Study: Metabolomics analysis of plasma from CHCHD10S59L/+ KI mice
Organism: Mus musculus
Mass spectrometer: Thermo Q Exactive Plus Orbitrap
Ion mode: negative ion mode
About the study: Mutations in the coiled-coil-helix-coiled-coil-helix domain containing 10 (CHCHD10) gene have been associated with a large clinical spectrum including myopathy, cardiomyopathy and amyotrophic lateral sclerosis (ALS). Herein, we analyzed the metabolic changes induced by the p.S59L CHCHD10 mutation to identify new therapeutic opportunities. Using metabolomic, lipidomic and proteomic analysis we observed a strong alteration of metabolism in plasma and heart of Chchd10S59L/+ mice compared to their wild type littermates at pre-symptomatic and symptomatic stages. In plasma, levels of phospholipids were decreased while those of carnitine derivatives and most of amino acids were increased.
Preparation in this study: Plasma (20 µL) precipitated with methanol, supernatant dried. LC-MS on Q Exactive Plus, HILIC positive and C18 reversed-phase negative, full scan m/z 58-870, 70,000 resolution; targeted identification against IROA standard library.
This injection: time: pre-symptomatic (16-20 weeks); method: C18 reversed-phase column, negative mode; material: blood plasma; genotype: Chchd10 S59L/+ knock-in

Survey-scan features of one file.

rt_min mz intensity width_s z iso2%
12.71 373.177 2.3e5 3 - -
12.71 588.899 3.7e5 76 1 -
12.71 372.902 3.1e5 92 - -
12.71 306.920 2.8e5 66 - -
12.73 229.181 2.2e5 17 - -
12.73 464.879 1.7e5 58 - -
12.73 368.890 1.6e5 37 - -
12.73 374.907 1.6e5 31 - -
12.74 321.205 4.6e5 3 1 -
12.74 328.904 4.1e5 115 - -
12.74 389.193 1.8e5 2 1 -
12.74 644.853 1.6e5 60 - -
12.74 257.213 1.6e5 2 - -
12.74 514.894 7.4e5 75 - -
12.74 508.877 2.8e5 74 - -
12.76 269.213 1.1e6 3 1 -
12.76 411.216 4.6e5 3 1 -
12.76 479.204 2.0e5 2 1 -
12.76 337.200 1.8e5 3 - -
12.76 455.204 7.9e5 3 1 -
12.76 315.057 5.8e5 3 1 72
12.77 523.191 3.4e5 3 1 -
12.77 449.186 2.0e5 2 1 -
12.77 591.179 2.0e5 3 1 -
12.77 517.174 1.9e5 2 1 -
12.78 255.197 3.7e5 3 1 -
12.78 586.316 1.8e5 5 1 -
12.79 260.917 2.7e5 116 - -
12.79 305.190 4.2e5 3 1 33
12.79 339.216 1.9e5 4 - -
12.79 115.907 1.9e5 6 - -
12.80 311.202 1.9e5 3 1 -
12.80 391.286 7.6e5 3 1 -
12.80 437.292 2.9e5 3 1 -
12.80 459.274 2.0e5 3 1 -
12.81 513.248 1.9e5 2 1 -
12.81 445.260 5.7e5 3 1 -
12.82 385.260 6.5e5 3 1 -
12.82 718.857 1.9e5 18 - -
12.83 471.334 1.6e5 4 - -
12.84 281.143 3.9e5 14 - -
12.84 580.288 3.4e5 6 - -
12.84 185.118 3.3e5 14 - -
12.84 238.932 2.6e5 110 - -
12.85 317.952 2.0e5 50 - -
12.85 330.900 1.7e5 64 - -
12.86 117.918 1.1e6 2 - -
12.86 477.250 2.0e5 3 1 -
12.86 146.960 5.6e5 4 - -
12.86 431.245 2.4e5 3 1 -
12.86 115.907 1.6e5 2 - -
12.87 539.320 3.5e5 7 - -
12.87 606.304 2.1e5 7 - -
12.87 380.109 2.9e5 3 1 -
12.87 433.219 2.3e5 4 1 -
12.87 397.113 1.8e5 4 1 -
12.87 315.255 1.7e5 9 1 -
12.88 365.232 4.6e5 5 1 -
12.88 561.272 3.8e5 3 1 -
12.88 283.228 3.5e5 7 1 -
12.89 314.235 2.0e5 3 - -
12.89 363.216 4.9e5 8 1 -
12.90 431.204 2.5e5 6 - -
12.90 299.096 4.6e5 3 1 -
12.91 285.244 5.6e5 4 1 -
12.92 387.216 3.3e5 3 1 -
12.92 378.242 2.8e5 10 - -
12.92 429.302 1.8e5 3 1 -
12.92 271.229 9.4e5 3 - -
12.92 475.307 2.3e5 2 1 -
12.92 339.216 2.1e5 3 - -
12.92 332.116 1.9e5 7 - -
12.93 279.164 2.2e5 28 - -
12.93 272.232 1.8e5 3 - -
12.94 269.213 9.7e5 3 1 -
12.94 556.327 4.1e5 5 1 -
12.94 354.204 1.1e6 29 - -
12.94 321.244 4.6e5 3 1 -
12.94 345.244 2.4e5 3 - -
12.94 342.873 2.0e5 44 - -
12.95 337.200 2.6e5 3 1 -
12.95 654.304 2.4e5 7 - -
12.96 146.960 5.8e5 5 - -
12.96 399.276 5.1e5 4 1 -
12.96 630.304 2.0e5 8 1 -
12.96 483.381 2.0e5 4 - -
12.96 260.903 1.9e5 31 - -
12.96 209.095 1.5e5 12 - -
12.97 421.189 8.0e5 25 - -
12.97 440.890 3.4e5 82 - -
12.97 489.176 2.5e5 20 - -
12.97 300.903 1.7e5 6 - -
12.97 97.930 1.7e5 41 - -
12.98 562.316 1.0e6 8 1 -
12.98 452.924 9.4e5 85 - -
12.98 545.277 4.9e5 6 - -
12.98 355.197 2.9e5 20 - -
12.98 100.932 2.1e5 28 - -
12.98 385.260 3.3e5 3 - -
12.98 431.245 1.6e5 3 1 -
13.00 321.148 5.9e5 12 1 -
13.01 650.870 3.1e5 63 - -
13.01 293.213 3.5e5 3 1 -
13.01 269.086 1.7e5 6 - -
13.03 249.964 1.9e5 91 - -
13.03 114.989 1.8e5 14 - -
13.03 192.928 5.4e5 140 - -
13.03 422.192 1.6e5 19 - -
13.05 317.213 3.2e5 3 1 -
13.05 268.869 1.7e5 42 - -
13.05 742.279 4.6e5 7 - -
13.05 528.287 2.2e5 7 - -
13.05 610.246 1.8e5 6 - -
13.05 379.923 1.7e5 37 - -
13.06 343.228 3.7e5 3 - -
13.06 478.294 2.6e5 8 - -
13.07 540.321 6.3e5 7 1 -
13.07 284.224 3.5e5 3 1 -
13.07 325.200 2.3e5 3 1 -
13.08 674.291 9.3e5 8 - -
13.08 491.266 5.7e5 3 1 -
13.08 445.260 3.1e5 4 1 -
13.08 299.920 2.0e5 66 - -
13.08 513.248 1.9e5 2 - -
13.08 100.932 2.0e5 5 - -
13.08 810.267 1.8e5 7 - -
13.09 396.892 4.2e5 76 - -
13.09 675.295 2.9e5 8 - -
13.09 403.208 2.5e5 3 1 -
13.09 576.865 2.4e5 75 - -
13.10 335.221 6.8e5 3 1 -
13.10 668.274 1.9e5 7 - -
13.10 736.262 1.8e5 7 - -
13.11 297.244 9.1e5 7 1 -
13.11 146.960 5.2e5 6 - -
13.12 271.228 3.6e5 4 1 -
13.12 115.907 1.9e5 2 - -
13.14 100.932 2.1e5 6 - -
13.17 100.925 4.2e5 58 - -
13.17 768.295 3.0e5 7 1 -
13.17 612.332 9.8e5 6 - -
13.17 700.307 6.8e5 6 - -
13.17 421.258 4.0e5 3 1 -
13.17 294.954 2.7e5 84 1 -
13.17 680.320 2.7e5 4 - -
13.17 367.247 2.4e5 7 1 -
13.18 337.200 3.8e5 3 1 -
13.18 101.023 2.4e5 6 - -
13.18 405.187 1.5e5 2 1 -
13.20 341.213 4.4e5 3 1 -
13.21 300.263 2.7e5 6 - -
13.21 198.931 4.4e5 53 - -
13.22 243.197 3.9e5 24 - -
13.22 476.279 6.2e5 3 1 -
13.22 524.279 4.5e5 3 1 -
13.22 594.304 2.6e5 6 - -
13.22 445.260 2.0e5 3 1 -
13.23 500.279 4.3e5 3 - -
13.23 498.291 2.4e5 6 1 -
13.23 146.997 2.2e5 23 - -
13.23 401.208 1.7e5 9 - -
13.23 413.292 5.2e5 4 - -
13.24 333.221 5.7e5 7 1 -
13.24 146.960 5.6e5 10 - -
13.24 193.090 2.1e5 11 - -
13.24 273.187 1.9e5 3 - -
13.25 249.150 2.1e5 3 - -
13.25 319.228 1.6e5 6 - -
13.25 407.281 8.1e5 3 1 -
13.25 363.216 1.8e5 3 - -
13.26 295.228 7.8e5 3 1 -
13.26 342.172 6.5e5 3 1 -
13.26 443.350 4.1e5 3 1 -
13.26 184.915 4.0e5 56 - -
13.26 465.215 3.7e5 16 - -
13.26 527.319 3.7e5 7 1 -
13.26 145.923 2.8e5 56 - -
13.26 92.928 1.6e5 117 - -
13.27 347.260 1.5e5 3 - -
13.27 114.933 7.9e5 47 - -
13.27 114.989 2.3e5 19 - -
13.27 656.887 2.1e5 41 - -
13.27 246.887 1.9e5 40 - -
13.27 343.229 1.8e5 10 - -
13.28 520.911 5.5e5 75 - -
13.28 582.882 5.1e5 72 - -
13.28 362.942 3.0e5 66 - -
13.28 401.255 2.1e5 2 - -
13.29 325.170 1.9e5 6 - -
13.29 118.926 4.4e5 48 - -
13.29 97.930 2.0e5 13 - -
13.29 358.261 1.7e5 3 - -
13.30 100.932 2.3e5 8 - -
13.30 712.406 2.0e5 4 - -
13.30 444.973 1.9e5 6 - -
13.30 725.311 1.5e5 5 - -
13.31 351.204 4.0e5 3 - -
13.31 748.307 3.9e5 5 1 -
13.32 342.114 1.9e5 3 - -
13.32 602.303 1.6e5 3 - -
13.32 145.050 5.6e5 5 - -
13.33 724.307 4.1e5 6 - -
13.33 558.395 2.3e5 3 1 -
13.33 792.295 2.0e5 5 - -
13.33 836.282 3.4e5 14 - -
13.33 313.112 1.8e5 5 - -
13.34 519.253 2.2e5 4 1 38
13.35 694.290 8.0e5 8 1 -
13.35 769.298 3.9e5 11 - -
13.35 651.280 3.3e5 7 - -
13.35 209.085 2.1e5 10 - -
13.35 718.265 1.8e5 8 1 -
13.35 523.431 1.6e5 5 1 -
13.36 554.303 1.1e6 8 1 32
13.36 636.262 7.6e5 7 1 12
13.36 762.278 5.0e5 9 1 19
13.36 622.291 3.4e5 8 1 -
13.36 578.303 1.9e5 5 - -
13.36 690.278 1.6e5 6 - -
13.36 674.279 1.6e5 3 - -
13.36 405.268 1.5e5 2 - -
13.36 437.292 5.6e5 2 - -
13.37 650.278 7.1e5 8 - -
13.37 415.271 4.6e5 2 1 -
13.37 567.340 8.3e5 7 - -
13.37 704.250 1.9e5 8 - -
13.37 477.426 1.5e5 8 - -
13.37 768.295 9.8e5 11 - -
13.37 256.156 7.4e5 7 - -
13.37 224.129 5.9e5 9 - -
13.37 511.292 3.4e5 3 - -
13.37 702.313 2.5e5 9 - -
13.37 149.027 1.6e5 6 - -
13.38 487.293 5.9e5 3 1 -
13.38 535.292 3.8e5 3 1 -
13.38 505.314 3.8e5 8 - -
13.38 438.295 1.7e5 3 - -
13.38 830.266 2.7e5 9 - -
13.40 297.244 8.1e5 3 1 -
13.40 159.946 1.6e5 5 - -
13.40 387.157 4.0e5 3 1 -
13.41 543.341 1.5e5 7 - -
13.42 626.277 2.3e5 6 1 -
13.42 369.244 2.0e5 2 - -
13.44 463.293 3.6e5 3 1 -
13.44 677.311 3.0e5 6 - -
13.44 612.263 2.2e5 7 - -
13.44 283.228 1.6e5 5 - -
13.44 173.926 4.8e5 21 - -
13.44 738.422 3.9e5 5 1 20
13.45 119.034 3.0e5 14 - -
13.45 327.255 8.3e5 3 1 -
13.45 407.203 2.1e5 3 1 -
13.46 552.332 1.0e6 8 - -
13.46 339.216 7.6e5 3 1 -
13.46 545.276 4.2e5 3 1 -
13.46 295.228 3.7e5 3 1 -
13.46 349.237 1.5e5 3 - -
13.47 452.279 7.6e5 4 1 -
13.47 423.276 2.5e5 3 1 -
13.47 367.190 2.3e5 3 - -
13.47 497.274 2.1e5 3 - -
13.48 421.297 5.8e5 3 1 -
13.49 279.128 1.8e5 9 - -
13.49 581.327 1.8e5 3 - -
13.49 514.894 4.7e5 7 - -
13.49 304.915 3.7e5 9 - -
13.49 328.904 2.8e5 10 - -
13.49 553.335 2.7e5 7 - -
13.49 495.382 2.1e5 2 1 -
13.49 342.873 1.8e5 5 - -
13.49 142.928 1.5e5 8 - -
13.50 590.348 3.8e5 6 1 -
13.50 529.306 1.9e5 11 - -
13.50 384.936 9.9e5 9 1 -
13.50 413.292 1.8e5 3 - -
13.51 100.932 2.6e5 6 - -
13.51 446.907 6.6e5 9 1 -
13.52 114.933 7.2e5 5 - -
13.53 485.280 4.8e5 16 - -
13.53 297.244 3.9e5 3 1 -
13.53 440.890 2.6e5 6 - -
13.53 452.924 6.7e5 7 1 -
13.53 582.882 3.3e5 6 - -
13.53 379.157 2.7e5 7 1 -
13.53 372.902 2.2e5 9 - -
13.53 287.223 2.0e5 3 - -
13.53 104.953 1.8e5 7 - -
13.53 176.960 1.6e5 9 - -
13.54 118.926 4.3e5 13 - -
13.54 520.911 4.1e5 7 - -
13.54 588.899 2.6e5 5 - -
13.54 508.877 2.2e5 7 - -
13.54 612.354 2.1e5 3 1 -
13.54 650.869 1.9e5 6 - -
13.54 146.960 4.2e5 4 - -
13.54 299.260 2.8e5 3 - -
13.54 331.250 1.6e5 3 - -
13.55 614.348 4.6e5 4 1 -
13.55 421.227 2.8e5 28 - -
13.55 134.894 2.5e5 11 - -
13.55 812.283 4.7e5 3 - -
13.55 451.307 1.8e5 3 1 -
13.56 739.282 1.9e5 11 - -
13.56 281.143 1.8e5 10 - -
13.56 680.251 2.3e5 14 - -
13.57 283.228 1.8e5 4 - -
13.58 224.129 6.0e5 20 1 -
13.58 333.229 1.8e5 6 - -
13.58 117.918 9.9e5 3 - -
13.58 379.235 4.8e5 7 1 -
13.58 118.926 2.8e5 1 - -
13.58 544.343 2.1e5 7 - -
13.58 323.260 1.9e5 8 - -
13.58 641.476 1.7e5 8 - -
13.59 71.012 1.9e5 12 - -
13.59 149.026 1.7e5 1 - -
13.59 608.359 5.5e5 6 1 -
13.60 255.233 3.3e5 7 - -
13.60 540.000 2.2e5 3 - -
13.61 463.293 8.0e5 3 1 -
13.61 118.926 2.7e5 3 - -
13.61 441.316 2.3e5 5 - -
13.62 256.156 6.9e5 18 - -
13.62 84.989 3.1e5 61 - -
13.62 399.276 2.9e5 2 - -
13.62 568.353 2.8e5 5 - -
13.62 688.263 2.0e5 8 - -
13.62 141.018 1.6e5 6 - -
13.62 225.062 1.9e5 7 - -
13.63 611.328 2.0e5 10 - -
13.63 540.662 1.8e5 5 - -
13.64 806.503 1.8e5 9 1 -
13.64 149.027 1.6e5 6 - -
13.64 145.923 2.2e5 7 - -
13.65 117.918 1.0e6 2 - -
13.65 539.418 5.0e5 3 - -
13.65 132.867 2.6e5 6 - -
13.65 489.308 2.2e5 4 - -
13.65 595.346 1.9e5 11 - -
13.65 738.278 5.3e5 14 - -
13.65 478.294 2.0e5 4 - -
13.66 671.294 3.2e5 10 - -
13.66 342.266 2.3e5 4 - -
13.67 594.343 5.5e5 11 - -
13.67 658.335 4.4e5 9 - -
13.67 598.291 3.5e5 13 - -
13.67 694.265 2.6e5 13 1 -
13.67 171.946 1.8e5 2 - -
13.67 670.290 8.9e5 13 - -
13.68 299.260 2.8e5 3 1 -
13.68 351.255 2.0e5 2 - -
13.68 744.295 1.1e6 15 - -
13.68 806.265 2.9e5 10 - -
13.69 117.918 1.1e6 3 - -
13.69 113.023 2.4e5 61 - -
13.69 100.932 1.9e5 5 - -
13.70 431.318 2.1e5 3 - -
13.70 539.368 2.0e5 3 - -
13.70 557.327 5.9e5 3 1 14
13.70 356.130 3.9e5 6 1 -
13.70 443.302 3.0e5 5 1 -
13.70 365.232 1.5e5 3 - -
13.70 297.244 7.6e5 4 1 -
13.70 344.281 3.3e5 2 1 -
13.71 295.190 1.1e6 3 1 -
13.71 431.164 3.2e5 2 - -
13.71 524.408 2.3e5 3 1 -
13.71 117.918 9.3e5 1 - -
13.71 227.202 5.9e5 4 1 -
13.71 363.177 3.2e5 2 - -
13.71 357.160 2.7e5 3 - -
13.71 666.278 1.7e5 4 1 -
13.71 375.133 1.6e5 3 - -
13.72 584.358 3.2e5 6 1 -
13.72 414.136 3.2e5 4 1 -
13.72 610.354 1.7e5 1 1 -
13.72 745.299 3.7e5 15 - -
13.72 813.286 1.6e5 9 - -
13.73 425.148 2.6e5 2 - -
13.73 224.185 2.3e5 16 - -
13.74 445.297 5.4e5 3 1 -
13.74 257.213 2.4e5 23 - -
13.75 313.239 2.9e5 3 - -
13.75 636.389 1.8e5 5 - -
13.75 399.276 5.0e5 3 1 -
13.76 435.312 6.5e5 3 1 -
13.76 700.307 1.6e5 9 - -
13.76 367.247 3.5e5 3 - -
13.77 102.956 3.1e5 7 - -
13.77 100.932 2.5e5 6 - -
13.78 115.932 2.8e5 3 - -
13.78 483.382 2.3e5 2 - -
13.78 110.975 1.9e5 3 - -
13.78 634.375 1.6e5 3 - -
13.78 369.205 4.1e5 2 1 -
13.78 473.365 1.7e5 2 - -
13.78 382.182 1.6e5 2 - -
13.78 346.170 3.8e5 5 - -
13.78 134.894 3.2e5 2 - -
